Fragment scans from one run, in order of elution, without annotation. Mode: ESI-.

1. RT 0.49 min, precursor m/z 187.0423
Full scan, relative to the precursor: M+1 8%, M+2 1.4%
43.0008 (14), 71.0160 (3), 107.0518 (17), 115.0238 (100), 187.0458 (11)

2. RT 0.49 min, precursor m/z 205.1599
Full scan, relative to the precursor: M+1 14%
60.9846 (3), 61.9873 (8), 69.0010 (3), 79.9546 (40), 82.9536 (6), 108.0266 (6), 117.0308 (3), 123.0404 (3), 141.0144 (3), 189.1348 (6), 205.1576 (100)

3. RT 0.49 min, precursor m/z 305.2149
59.0136 (6), 61.9895 (3), 79.9558 (64), 80.9641 (12), 81.9521 (6), 96.9604 (6), 141.0194 (6), 147.0359 (12), 162.0504 (9), 167.0667 (3), 168.0561 (3), 181.1567 (48), 224.1672 (19), 225.0875 (3), 225.1486 (60), 242.1721 (9), 247.1700 (3), 277.0826 (6), 305.2125 (100)

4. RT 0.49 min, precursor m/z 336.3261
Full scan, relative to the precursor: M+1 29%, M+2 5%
41.9996 (100), 58.0311 (17), 61.9817 (6), 61.9917 (11), 79.9558 (17), 79.9621 (6), 96.9549 (11), 101.0582 (6), 119.9398 (6), 119.9475 (6), 120.9561 (6), 225.1528 (6), 228.2013 (11), 236.0925 (6), 254.8995 (6), 305.2100 (28), 305.2346 (6), 336.3286 (86)

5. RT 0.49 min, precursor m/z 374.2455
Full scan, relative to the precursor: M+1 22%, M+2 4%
290.1895 (1), 374.2422 (100)

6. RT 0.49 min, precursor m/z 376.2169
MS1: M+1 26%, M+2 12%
96.9577 (4), 374.2422 (100), 376.2128 (8)

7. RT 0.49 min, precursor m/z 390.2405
59.0157 (11), 60.0163 (4), 80.9629 (11), 96.9591 (11), 100.9269 (4), 101.0610 (4), 175.0177 (11), 232.0809 (8), 283.2658 (4), 296.0836 (4), 305.1756 (8), 305.2026 (4), 305.2321 (4), 360.1526 (4), 372.2226 (8), 374.2395 (100), 375.2432 (4), 376.2128 (15), 376.2537 (80), 377.6969 (4)

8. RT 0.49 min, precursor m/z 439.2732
96.9591 (5), 374.2449 (100), 375.2432 (8), 390.2381 (3), 439.2678 (47)

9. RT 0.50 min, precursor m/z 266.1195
79.9596 (5), 96.9604 (100), 162.0540 (5), 181.1586 (7), 225.1486 (7), 242.1786 (4)

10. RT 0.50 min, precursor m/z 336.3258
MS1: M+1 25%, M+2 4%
41.9969 (16), 58.0290 (5), 61.9884 (16), 79.9533 (16), 95.9503 (5), 96.9632 (100), 102.9471 (5), 225.1486 (10), 266.1389 (5), 336.3286 (16)

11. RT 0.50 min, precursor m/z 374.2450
374.2422 (100)

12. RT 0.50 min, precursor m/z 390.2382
59.0136 (47), 60.0152 (8), 80.9654 (2), 96.9604 (5), 175.0122 (3), 283.2588 (5), 305.1830 (3), 305.2149 (2), 332.1619 (2), 372.2171 (4), 374.2395 (24), 376.2019 (4), 376.2483 (23), 390.2381 (100)

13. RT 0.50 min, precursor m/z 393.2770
59.0093 (5), 61.9906 (14), 87.0064 (5), 96.9591 (14), 151.0723 (5), 251.2404 (5), 257.1411 (5), 257.1862 (5), 272.0859 (5), 283.2611 (14), 283.2729 (5), 297.2453 (5), 305.1707 (9), 305.2149 (5), 311.1622 (14), 311.2886 (14), 317.1944 (5), 319.2222 (14), 333.1588 (5), 337.2363 (5), 374.2449 (9), 376.2210 (9), 376.2428 (9), 376.2701 (9), 390.1854 (9), 390.2381 (100), 391.2297 (9), 391.2491 (14)

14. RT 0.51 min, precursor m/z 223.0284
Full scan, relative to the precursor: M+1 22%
59.0126 (60), 74.9896 (60), 79.9547 (24), 87.0091 (12), 96.9633 (100), 98.9520 (12), 119.0491 (12), 149.0105 (48), 151.0310 (12), 151.0465 (24), 166.0621 (12), 206.9831 (12), 207.0074 (24)

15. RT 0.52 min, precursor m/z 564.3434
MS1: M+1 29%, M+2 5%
41.9988 (1), 59.0169 (2), 564.3400 (100)

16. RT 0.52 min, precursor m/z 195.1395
59.0169 (22), 68.9940 (37), 69.0337 (7), 79.9584 (30), 82.9563 (7), 92.0273 (7), 94.0385 (7), 96.9536 (15), 96.9619 (30), 100.9976 (7), 109.0691 (15), 111.0784 (15), 111.0932 (7), 112.9865 (22), 135.1156 (7), 138.0716 (30), 139.0773 (7), 151.1104 (7), 167.1466 (15), 179.0937 (7), 179.1144 (30), 195.1414 (100)

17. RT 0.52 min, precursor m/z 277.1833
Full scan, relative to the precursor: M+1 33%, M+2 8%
79.9559 (100), 80.9668 (19), 81.9521 (3), 93.0329 (65), 96.9577 (27), 197.0540 (4), 205.1597 (6), 233.1889 (12)

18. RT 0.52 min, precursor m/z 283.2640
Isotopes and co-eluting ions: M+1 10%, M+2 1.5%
96.9605 (1), 265.2503 (1), 283.2611 (100)

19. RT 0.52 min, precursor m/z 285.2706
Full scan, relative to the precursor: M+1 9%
283.2611 (100), 285.2725 (13)

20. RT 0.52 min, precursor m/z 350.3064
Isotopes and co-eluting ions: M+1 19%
41.9997 (7), 96.9605 (4), 141.1296 (10), 155.1425 (9), 167.1466 (4), 181.1568 (5), 183.0149 (13), 193.1581 (7), 207.1772 (16), 208.1674 (4), 226.1788 (4), 240.1929 (5), 265.1451 (5), 293.1893 (4), 311.1671 (100), 311.2936 (15), 332.2976 (4), 333.2896 (4), 350.3037 (12)

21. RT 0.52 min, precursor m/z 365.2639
59.0180 (5), 96.9591 (9), 283.2659 (100), 350.3116 (4)

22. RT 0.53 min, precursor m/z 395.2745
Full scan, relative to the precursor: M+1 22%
45.9943 (9), 59.0158 (100), 96.9564 (6), 132.9909 (6), 135.0683 (9), 277.1762 (15), 283.2564 (6), 283.2659 (6), 311.1622 (12), 352.0469 (9), 377.0282 (31), 378.0356 (6), 390.2353 (6)

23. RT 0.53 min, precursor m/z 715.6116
91.0379 (8), 283.2635 (100), 284.2671 (5)

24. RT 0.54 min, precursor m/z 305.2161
59.0114 (6), 79.9545 (61), 80.9628 (19), 93.0328 (6), 96.9604 (32), 183.0090 (32), 184.0141 (13), 195.1333 (6), 217.0857 (6), 262.0422 (6), 291.1907 (6), 297.1433 (100), 297.2402 (40), 297.2644 (13), 298.1615 (6), 305.2122 (91)

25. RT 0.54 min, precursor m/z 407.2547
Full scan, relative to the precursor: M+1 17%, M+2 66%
45.9913 (12), 59.0114 (12), 61.9883 (12), 79.9495 (12), 96.9562 (23), 101.0567 (12), 112.0369 (12), 124.0039 (12), 129.0583 (12), 132.9956 (100), 151.0014 (23), 183.0109 (12), 201.0563 (12), 205.1595 (12), 255.2337 (84), 297.2378 (23), 305.2098 (59), 305.2392 (23), 305.2491 (12), 311.2884 (12), 325.1793 (23), 325.3085 (23), 325.3187 (12), 327.2909 (47), 367.3640 (12), 371.0521 (12), 389.2946 (12), 407.2487 (97)

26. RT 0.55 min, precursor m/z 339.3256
45.9932 (3), 59.0125 (3), 61.9861 (3), 79.9583 (5), 96.9617 (8), 119.0458 (3), 183.0128 (39), 184.0122 (3), 221.1144 (3), 255.2247 (13), 257.2423 (3), 268.0954 (3), 279.2337 (11), 311.2933 (6), 337.0529 (3), 337.2051 (9), 337.3135 (100)

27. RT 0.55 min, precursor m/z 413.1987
93.0341 (43), 156.9978 (100), 277.0169 (13), 353.0466 (9), 371.0548 (98)

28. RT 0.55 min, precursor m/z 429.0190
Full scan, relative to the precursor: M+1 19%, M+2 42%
93.0355 (20), 100.9324 (8), 156.9943 (4), 243.0889 (5), 271.0761 (78), 272.0811 (44), 371.0548 (100), 372.0705 (5), 375.0252 (10), 393.0352 (3)

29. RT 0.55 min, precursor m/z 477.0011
271.0761 (11), 272.0834 (8), 371.0521 (100), 372.0623 (4)

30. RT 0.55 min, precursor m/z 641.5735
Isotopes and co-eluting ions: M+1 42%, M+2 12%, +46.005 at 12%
283.2609 (100), 371.0521 (10)

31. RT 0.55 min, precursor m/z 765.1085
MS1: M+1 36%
283.2585 (15), 371.0575 (100), 372.0596 (5), 765.1066 (51)

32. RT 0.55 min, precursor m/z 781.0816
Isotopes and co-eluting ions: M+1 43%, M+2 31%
371.0575 (100), 765.1027 (18), 781.0739 (17)

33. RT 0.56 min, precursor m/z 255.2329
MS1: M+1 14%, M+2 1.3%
237.2232 (1), 255.2342 (100)

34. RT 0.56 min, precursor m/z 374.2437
59.0115 (4), 61.9862 (3), 62.9636 (1), 63.9609 (16), 79.9572 (10), 80.9655 (3), 81.9547 (3), 82.9576 (1), 93.0316 (7), 94.0386 (5), 95.0345 (1), 112.9821 (1), 141.0713 (1), 156.9946 (4), 157.9944 (3), 158.0085 (1), 158.9921 (15), 159.9983 (5), 160.9880 (1), 169.0962 (1), 221.1503 (3), 280.0073 (3), 316.1845 (3), 356.0502 (3), 362.2333 (44), 363.2342 (3), 363.2636 (3), 374.2480 (100)

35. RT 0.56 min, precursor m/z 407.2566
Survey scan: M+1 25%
68.9940 (6), 78.9577 (38), 110.9851 (70), 112.9851 (17), 167.0087 (100), 239.2380 (51), 375.2218 (8), 388.2453 (38), 407.2523 (70)

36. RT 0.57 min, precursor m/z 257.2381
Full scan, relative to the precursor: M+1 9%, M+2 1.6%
83.0536 (15), 93.0356 (5), 96.9592 (5), 109.0574 (5), 121.0258 (10), 177.0930 (15), 185.1503 (5), 211.1952 (5), 253.2111 (10), 253.2245 (5), 257.2383 (100)

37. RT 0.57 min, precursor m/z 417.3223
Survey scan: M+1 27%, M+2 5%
59.0136 (100)

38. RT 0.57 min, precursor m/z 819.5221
61.9884 (67), 255.2297 (3), 281.2430 (10), 328.2378 (4), 742.5321 (4), 744.5360 (6), 744.5705 (8), 745.5562 (100), 773.5341 (26), 774.5349 (4)

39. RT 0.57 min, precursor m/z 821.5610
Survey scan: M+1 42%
61.9873 (100), 281.2430 (5), 744.5513 (13), 745.5601 (25), 747.5641 (4), 773.5223 (5), 819.5314 (16), 821.5680 (61)

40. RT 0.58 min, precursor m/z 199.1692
96.9647 (100), 99.9286 (100), 116.9306 (50)

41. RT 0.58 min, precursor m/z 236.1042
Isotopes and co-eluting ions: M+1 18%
63.9609 (35), 68.9952 (19), 79.9584 (12), 112.9850 (12), 116.0525 (13), 148.0532 (10), 148.0652 (5), 149.0997 (5), 177.0930 (100), 190.0927 (5), 192.1148 (26), 192.1362 (7), 217.0901 (5), 218.0913 (5), 227.1965 (5), 236.1034 (5)

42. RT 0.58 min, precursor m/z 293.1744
192.1148 (7), 218.0954 (3), 220.1483 (50), 221.1544 (100), 236.1034 (35)

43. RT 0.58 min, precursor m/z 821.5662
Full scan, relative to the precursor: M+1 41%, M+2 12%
61.9884 (100), 281.2477 (7), 744.5511 (69), 745.5598 (7), 747.5601 (5), 818.6022 (6), 821.5677 (58)

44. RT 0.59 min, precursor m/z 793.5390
61.9895 (100), 253.2155 (9), 281.2477 (3), 327.2278 (4), 716.5204 (81), 717.5212 (7), 719.5250 (7), 743.5469 (3), 770.5704 (4), 790.5323 (17), 793.5338 (35)

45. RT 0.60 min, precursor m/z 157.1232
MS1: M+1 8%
59.0146 (100), 157.1193 (20)

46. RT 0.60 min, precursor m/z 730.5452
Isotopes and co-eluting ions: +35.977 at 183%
241.2172 (5), 253.2196 (12), 255.2292 (29), 267.2310 (34), 268.2426 (3), 269.2492 (3), 281.2425 (13), 282.2449 (4), 303.2344 (27), 304.2409 (3), 418.2763 (3), 436.2804 (6), 466.2903 (3), 688.4659 (5), 720.2327 (3), 722.5121 (46), 723.4982 (5), 723.5209 (4), 730.5376 (100)

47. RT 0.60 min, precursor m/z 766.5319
61.9883 (71), 227.2003 (13), 253.2128 (16), 255.2269 (10), 281.2543 (16), 283.2585 (13), 301.2118 (6), 303.2344 (60), 304.2360 (13), 305.2343 (13), 327.2248 (10), 329.2460 (6), 452.2760 (6), 460.2929 (6), 462.2968 (6), 480.3121 (10), 688.4844 (100), 689.5134 (10), 692.4905 (13), 692.5126 (16), 716.5117 (97), 717.5013 (6), 748.4927 (13), 748.5043 (13), 748.5312 (38), 749.5311 (6), 762.5201 (64), 763.4827 (6)

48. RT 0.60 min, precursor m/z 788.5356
59.0092 (4), 61.9894 (6), 251.1934 (4), 253.2128 (19), 279.2314 (4), 281.2425 (6), 283.2325 (4), 283.2491 (6), 283.2727 (4), 303.2246 (14), 303.2442 (10), 304.2360 (4), 305.2564 (4), 327.2070 (6), 327.2248 (28), 329.2537 (4), 478.2910 (8), 688.4844 (16), 688.5175 (12), 690.5284 (6), 692.5016 (8), 714.5046 (100), 715.5116 (8), 716.5193 (16), 766.5102 (65), 766.5647 (19), 767.5065 (8), 767.5298 (8)

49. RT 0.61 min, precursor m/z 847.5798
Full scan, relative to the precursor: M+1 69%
61.9883 (100), 129.0551 (3), 267.2264 (3), 281.2566 (3), 282.2472 (3), 283.2703 (3), 327.2324 (3), 699.4929 (3), 714.5009 (7), 730.5566 (58), 730.5908 (15), 731.5254 (5), 766.5452 (3), 766.5764 (3), 770.5575 (8), 773.5521 (5), 773.5756 (9), 774.5255 (3), 788.5293 (9), 804.5266 (5), 804.5784 (14), 805.5632 (3), 847.5693 (93)

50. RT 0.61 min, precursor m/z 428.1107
61.9872 (100), 169.0959 (5)

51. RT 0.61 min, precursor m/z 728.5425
78.9588 (5), 152.9901 (9), 170.9996 (5), 227.0204 (5), 253.2173 (14), 255.2359 (14), 267.2332 (19), 269.2354 (5), 279.2243 (9), 279.2360 (9), 281.2496 (100), 282.2496 (14), 353.0360 (5), 464.2717 (5), 509.2831 (56), 510.2254 (5), 510.2920 (5), 665.4345 (5)

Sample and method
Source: Homo sapiens
Acquired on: ABI Sciex 6600 TripleTOF
Strain: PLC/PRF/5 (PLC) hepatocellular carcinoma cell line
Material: Cultured cells
Genotype: circLARP2 knockout
Sample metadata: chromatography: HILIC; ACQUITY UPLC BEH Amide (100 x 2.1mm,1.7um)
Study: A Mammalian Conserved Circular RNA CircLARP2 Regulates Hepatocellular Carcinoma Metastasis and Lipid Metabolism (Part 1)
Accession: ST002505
